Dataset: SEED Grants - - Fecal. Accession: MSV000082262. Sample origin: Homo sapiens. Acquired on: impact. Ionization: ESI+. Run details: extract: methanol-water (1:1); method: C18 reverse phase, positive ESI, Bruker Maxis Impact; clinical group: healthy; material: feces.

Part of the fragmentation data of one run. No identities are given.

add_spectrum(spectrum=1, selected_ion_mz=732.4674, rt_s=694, peakList=[(226.954,15),(265.963,6),(686.810,86),(687.142,100),(687.476,63),(687.811,31),(688.151,14),(730.165,25),(730.502,26),(730.835,17)])

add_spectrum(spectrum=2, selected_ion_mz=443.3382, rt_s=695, peakList=[(90.976,4),(129.987,4),(158.967,9),(315.100,6),(443.337,100)])

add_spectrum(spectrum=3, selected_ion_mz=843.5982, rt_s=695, peakList=[(158.964,1),(216.921,1),(226.953,7),(265.965,2),(362.931,2),(430.915,1),(686.809,2),(687.143,2),(687.478,2),(843.599,100)])

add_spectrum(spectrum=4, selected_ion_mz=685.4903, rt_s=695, peakList=[(380.251,51),(389.253,52),(409.268,67),(438.290,100),(447.296,67),(467.313,79),(467.815,51),(496.335,54),(505.337,64),(679.465,79)])

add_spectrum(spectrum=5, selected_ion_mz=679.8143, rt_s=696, peakList=[(365.137,61),(380.249,65),(389.254,50),(409.269,94),(438.291,100),(447.297,61),(467.311,86),(496.336,65),(525.353,48),(677.124,56)])

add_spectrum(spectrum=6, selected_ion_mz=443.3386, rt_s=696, peakList=[(158.965,5),(389.168,6),(441.322,9),(443.337,100)])

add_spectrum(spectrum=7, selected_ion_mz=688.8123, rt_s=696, peakList=[(686.808,86),(687.142,100)])

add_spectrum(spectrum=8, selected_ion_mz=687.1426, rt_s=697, peakList=[(686.137,1),(686.467,1),(686.808,88),(687.142,100),(687.476,66)])

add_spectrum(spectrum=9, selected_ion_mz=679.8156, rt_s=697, peakList=[(365.139,43),(380.247,60),(389.254,60),(409.271,74),(438.291,100),(438.792,39),(447.292,55),(467.312,80),(467.813,47),(496.334,70)])

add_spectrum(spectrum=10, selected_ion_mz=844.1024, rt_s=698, peakList=[(158.961,1),(173.157,1),(226.953,4),(265.963,1),(430.918,1),(686.808,1),(687.146,1),(687.476,1),(842.581,1),(844.100,100)])

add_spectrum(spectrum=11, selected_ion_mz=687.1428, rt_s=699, peakList=[(686.468,1),(686.808,85),(687.143,100),(687.477,66)])

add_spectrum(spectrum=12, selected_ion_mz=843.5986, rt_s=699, peakList=[(158.971,1),(173.155,1),(226.953,5),(265.964,1),(686.813,1),(687.146,2),(687.483,1),(840.664,1),(841.620,1),(843.600,100)])

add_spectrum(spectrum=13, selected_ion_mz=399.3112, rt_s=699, peakList=[(85.999,3),(90.976,6),(129.988,24),(158.967,5),(197.974,4),(397.297,4),(399.311,100)])

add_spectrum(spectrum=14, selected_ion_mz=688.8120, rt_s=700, peakList=[(686.808,87),(687.143,100)])

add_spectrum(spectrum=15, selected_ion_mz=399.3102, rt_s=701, peakList=[(90.978,10),(107.969,4),(129.988,27),(158.962,5),(283.263,4),(379.303,5),(397.295,5),(399.310,100)])

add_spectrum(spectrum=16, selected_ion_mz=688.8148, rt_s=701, peakList=[(686.808,87),(687.142,100)])

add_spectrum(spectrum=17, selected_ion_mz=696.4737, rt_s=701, peakList=[(90.978,7),(158.965,9),(216.923,7),(218.921,7),(226.952,28),(354.899,5),(681.144,4),(692.802,4),(693.485,6),(696.475,100)])

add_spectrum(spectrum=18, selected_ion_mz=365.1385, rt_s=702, peakList=[(90.977,100),(158.965,63),(161.015,4),(226.952,21),(365.138,81)])

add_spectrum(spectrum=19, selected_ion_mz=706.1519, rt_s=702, peakList=[(90.978,3),(158.965,5),(226.953,25),(362.928,3),(686.808,98),(687.142,100),(687.478,60),(687.811,25),(688.147,6),(706.154,59)])

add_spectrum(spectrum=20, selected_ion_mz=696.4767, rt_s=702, peakList=[(90.979,5),(158.965,9),(216.922,8),(226.954,36),(409.275,4),(629.457,4),(680.809,4),(681.138,5),(693.583,4),(696.474,100)])

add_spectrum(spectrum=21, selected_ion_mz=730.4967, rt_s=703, peakList=[(686.809,100),(687.142,98),(687.476,52),(687.811,29),(705.486,28),(705.820,31),(706.155,61),(706.490,46),(706.823,25),(730.496,42)])

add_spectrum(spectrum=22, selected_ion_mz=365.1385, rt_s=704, peakList=[(90.977,100),(105.035,4),(158.964,64),(226.953,23),(243.099,9),(365.138,96)])

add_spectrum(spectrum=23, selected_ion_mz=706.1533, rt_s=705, peakList=[(90.977,2),(158.964,6),(226.952,26),(362.925,3),(686.808,64),(687.143,65),(687.476,37),(687.811,14),(688.147,5),(706.154,100)])

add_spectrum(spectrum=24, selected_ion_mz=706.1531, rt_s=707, peakList=[(158.965,3),(226.953,14),(362.928,2),(430.917,1),(686.808,22),(687.143,21),(687.476,13),(687.811,5),(688.150,2),(706.154,100)])

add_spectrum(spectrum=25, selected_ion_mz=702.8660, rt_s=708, peakList=[(90.978,7),(158.964,20),(226.953,100),(227.955,4),(294.940,4),(362.928,14),(430.916,8),(467.310,6),(496.335,4),(686.803,4)])

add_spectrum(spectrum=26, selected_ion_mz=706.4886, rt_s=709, peakList=[(158.964,1),(226.952,5),(362.928,1),(365.140,1),(686.807,15),(687.141,13),(687.475,9),(687.809,3),(688.148,1),(706.489,100)])

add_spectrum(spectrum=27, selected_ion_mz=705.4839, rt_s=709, peakList=[(90.977,7),(158.965,24),(226.953,75),(362.929,12),(686.808,88),(687.142,82),(687.477,45),(687.809,14),(688.144,6),(705.483,100)])

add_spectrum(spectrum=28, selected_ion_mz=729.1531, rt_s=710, peakList=[(686.806,6),(705.483,8),(705.817,11),(706.156,96),(706.490,100),(706.824,66),(707.159,38),(707.496,13),(725.594,7),(726.602,6)])

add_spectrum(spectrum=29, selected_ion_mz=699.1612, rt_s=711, peakList=[(158.966,18),(226.953,100),(362.928,13),(409.269,11),(438.293,9),(496.331,11),(696.141,23),(696.476,24),(696.808,25),(697.135,9)])

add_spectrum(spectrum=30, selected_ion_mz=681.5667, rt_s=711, peakList=[(226.954,10),(337.105,9),(365.139,23),(380.250,6),(409.274,6),(438.293,9),(447.296,6),(467.314,7),(525.355,6),(681.567,100)])

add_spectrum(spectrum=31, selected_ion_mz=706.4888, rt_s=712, peakList=[(158.965,1),(226.952,3),(686.808,3),(687.143,3),(687.475,2),(687.811,1),(706.489,100)])

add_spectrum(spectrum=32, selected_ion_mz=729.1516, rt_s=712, peakList=[(705.485,5),(705.820,5),(706.155,87),(706.489,100),(706.823,68),(707.158,33),(707.493,14),(707.826,4),(725.593,5),(726.598,5)])

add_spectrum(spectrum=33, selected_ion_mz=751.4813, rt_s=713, peakList=[(226.953,9),(706.157,78),(706.490,100),(706.822,65),(707.160,37),(707.495,9),(725.502,5),(749.175,7),(749.506,20),(749.843,32)])

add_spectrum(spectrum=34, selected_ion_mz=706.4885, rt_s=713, peakList=[(158.965,1),(226.951,2),(686.806,1),(687.140,1),(687.474,1),(706.489,100)])

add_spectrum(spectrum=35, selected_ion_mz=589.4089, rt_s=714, peakList=[(90.975,2),(129.987,2),(158.964,2),(216.923,3),(226.952,3),(587.550,22),(589.409,100)])

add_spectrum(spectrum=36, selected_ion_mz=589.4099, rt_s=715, peakList=[(90.978,3),(226.952,5),(587.550,13),(589.408,100)])

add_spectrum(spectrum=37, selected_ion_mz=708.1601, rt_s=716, peakList=[(706.153,84),(706.488,100)])

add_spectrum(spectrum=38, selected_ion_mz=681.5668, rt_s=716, peakList=[(90.978,3),(135.005,4),(226.953,9),(337.104,10),(365.139,21),(366.143,7),(371.238,4),(467.313,5),(679.463,8),(681.568,100)])

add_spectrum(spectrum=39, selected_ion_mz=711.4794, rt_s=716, peakList=[(686.807,26),(687.143,30),(687.476,22),(687.810,10),(707.495,29),(707.826,100),(708.163,39),(708.490,15),(708.584,10),(711.481,17)])

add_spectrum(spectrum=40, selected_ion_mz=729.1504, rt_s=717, peakList=[(706.155,85),(706.489,100),(706.824,66),(707.158,31),(707.492,13),(707.825,3),(725.499,4),(725.591,2)])

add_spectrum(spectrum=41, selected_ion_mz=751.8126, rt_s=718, peakList=[(226.955,6),(706.156,90),(706.489,100),(706.825,64),(707.158,30),(707.494,13),(725.503,5),(749.509,17),(749.845,23),(750.175,17)])

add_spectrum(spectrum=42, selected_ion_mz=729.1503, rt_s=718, peakList=[(706.154,87),(706.489,100),(706.823,71),(707.157,34),(707.492,14),(707.826,4),(725.499,5),(725.834,4),(726.167,2)])

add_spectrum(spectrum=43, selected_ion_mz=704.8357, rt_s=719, peakList=[(158.965,18),(226.952,100),(362.927,13),(389.253,8),(409.270,9),(438.292,12),(447.292,9),(467.313,10),(496.332,12),(679.468,9)])

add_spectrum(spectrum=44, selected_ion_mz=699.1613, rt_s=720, peakList=[(158.964,30),(226.952,100),(380.247,28),(409.269,35),(438.292,35),(438.793,22),(447.297,21),(467.311,34),(496.331,24),(554.374,22)])

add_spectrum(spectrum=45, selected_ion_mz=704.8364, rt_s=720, peakList=[(158.965,21),(226.952,100),(362.927,17),(389.256,8),(409.268,8),(438.290,12),(467.312,8),(467.810,8),(496.330,9),(679.466,9)])

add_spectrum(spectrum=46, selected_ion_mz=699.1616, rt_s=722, peakList=[(117.091,18),(158.965,23),(226.952,100),(380.250,27),(409.270,32),(438.290,40),(447.293,19),(467.311,31),(496.333,26),(525.352,17)])

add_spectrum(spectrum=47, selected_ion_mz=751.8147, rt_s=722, peakList=[(706.154,90),(706.488,100),(706.823,73),(707.156,28),(707.493,10),(725.501,9),(725.835,11),(749.508,16),(749.839,18),(750.176,14)])

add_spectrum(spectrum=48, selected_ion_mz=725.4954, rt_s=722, peakList=[(706.155,93),(706.489,100),(706.823,61),(707.157,25),(707.493,7),(725.500,20)])

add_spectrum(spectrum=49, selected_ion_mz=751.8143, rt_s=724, peakList=[(706.153,81),(706.488,100),(706.825,67),(707.156,32),(707.491,14),(725.498,15),(725.832,16),(749.510,19),(749.841,26),(750.172,15)])

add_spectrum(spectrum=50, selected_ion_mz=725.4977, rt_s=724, peakList=[(706.154,99),(706.489,100),(706.824,61),(707.159,28),(707.491,8),(725.501,30)])

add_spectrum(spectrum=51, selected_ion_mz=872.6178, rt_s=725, peakList=[(158.966,5),(216.926,2),(226.952,18),(243.938,2),(265.963,7),(362.930,3),(430.915,3),(706.492,2),(706.831,2),(872.616,100)])

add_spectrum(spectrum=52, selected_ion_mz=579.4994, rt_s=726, peakList=[(90.977,7),(107.965,3),(158.964,11),(226.953,16),(240.921,3),(243.941,5),(308.906,3),(348.900,3),(576.411,7),(579.497,100)])

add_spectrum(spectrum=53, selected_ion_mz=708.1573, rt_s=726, peakList=[(706.153,83),(706.488,100)])

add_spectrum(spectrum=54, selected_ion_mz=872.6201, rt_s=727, peakList=[(90.977,3),(158.964,6),(226.953,26),(265.961,2),(294.940,4),(362.924,6),(363.927,2),(396.905,2),(430.916,3),(872.616,100)])

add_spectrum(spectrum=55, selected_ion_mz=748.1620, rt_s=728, peakList=[(226.951,18),(706.154,100),(706.488,98),(706.824,64),(707.159,37),(724.834,25),(725.164,23),(725.503,49),(725.834,45),(726.174,38)])

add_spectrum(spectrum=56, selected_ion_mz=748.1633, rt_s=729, peakList=[(226.953,28),(706.150,84),(706.489,100),(706.820,84),(707.161,19),(725.159,31),(725.502,40),(725.832,57),(726.168,48),(726.499,23)])

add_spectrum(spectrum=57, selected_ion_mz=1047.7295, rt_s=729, peakList=[(158.965,13),(226.953,57),(243.942,5),(294.941,6),(362.930,14),(430.918,16),(437.880,4),(447.909,5),(641.835,5),(1047.731,100)])
